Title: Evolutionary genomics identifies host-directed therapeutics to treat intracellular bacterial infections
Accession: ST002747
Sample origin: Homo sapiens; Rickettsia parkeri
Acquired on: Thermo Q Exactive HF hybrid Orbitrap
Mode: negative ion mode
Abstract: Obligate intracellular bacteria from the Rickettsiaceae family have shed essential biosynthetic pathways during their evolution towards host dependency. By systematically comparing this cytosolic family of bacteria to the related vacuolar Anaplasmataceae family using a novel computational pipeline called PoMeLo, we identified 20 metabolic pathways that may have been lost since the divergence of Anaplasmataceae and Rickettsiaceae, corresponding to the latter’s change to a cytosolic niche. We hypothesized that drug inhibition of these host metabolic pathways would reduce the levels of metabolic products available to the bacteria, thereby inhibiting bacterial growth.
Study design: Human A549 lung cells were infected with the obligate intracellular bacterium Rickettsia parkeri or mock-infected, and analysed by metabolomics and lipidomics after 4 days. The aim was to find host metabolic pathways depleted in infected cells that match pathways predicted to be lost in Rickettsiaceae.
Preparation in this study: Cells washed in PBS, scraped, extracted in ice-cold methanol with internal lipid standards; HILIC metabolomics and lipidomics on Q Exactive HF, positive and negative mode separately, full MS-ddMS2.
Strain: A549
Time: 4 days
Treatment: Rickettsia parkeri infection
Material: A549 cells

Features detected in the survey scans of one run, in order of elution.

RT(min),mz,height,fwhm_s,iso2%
5.98,762.5442,2.8e5,5,-
5.98,280.2363,2.4e5,7,-
5.98,837.4216,2.3e5,3,-
5.98,920.6381,2.0e5,5,-
5.99,566.5158,6.2e5,4,-
5.99,407.3893,3.9e5,4,-
5.99,882.6227,2.5e5,6,-
6.00,381.3737,1.7e6,4,-
6.00,1254.0349,6.6e5,3,-
6.00,572.4324,3.7e5,4,-
6.00,822.4051,3.7e5,5,-
6.00,563.5164,3.3e5,4,-
6.00,581.5372,3.2e5,3,-
6.00,811.5974,3.0e5,7,-
6.00,1561.1397,2.6e5,4,-
6.00,808.5980,2.5e5,3,-
6.00,1478.1086,2.4e5,4,-
6.00,339.3266,2.3e5,4,-
6.00,791.6323,2.0e5,3,-
6.00,901.6198,1.9e5,4,-
6.00,792.5809,8.1e5,4,-
6.00,800.5594,7.1e5,4,-
6.00,876.6138,4.5e5,5,-
6.00,638.3322,4.3e5,4,-
6.00,838.4341,3.8e5,5,-
6.01,460.3469,6.3e5,4,-
6.01,824.4199,5.5e5,4,-
6.02,687.5173,9.3e5,5,-
6.02,1476.1023,4.9e5,4,-
6.02,802.5613,4.8e5,6,-
6.02,720.5366,3.1e5,4,-
6.02,786.6116,2.9e5,3,-
6.02,862.5991,2.7e5,4,-
6.02,493.3592,2.1e5,11,-
6.02,256.0830,2.1e5,6,-
6.02,786.5323,2.0e5,5,-
6.03,812.5823,1.5e6,4,-
6.03,784.3524,6.3e5,4,-
6.03,1466.0602,2.6e5,3,-
6.03,416.0220,2.6e5,6,-
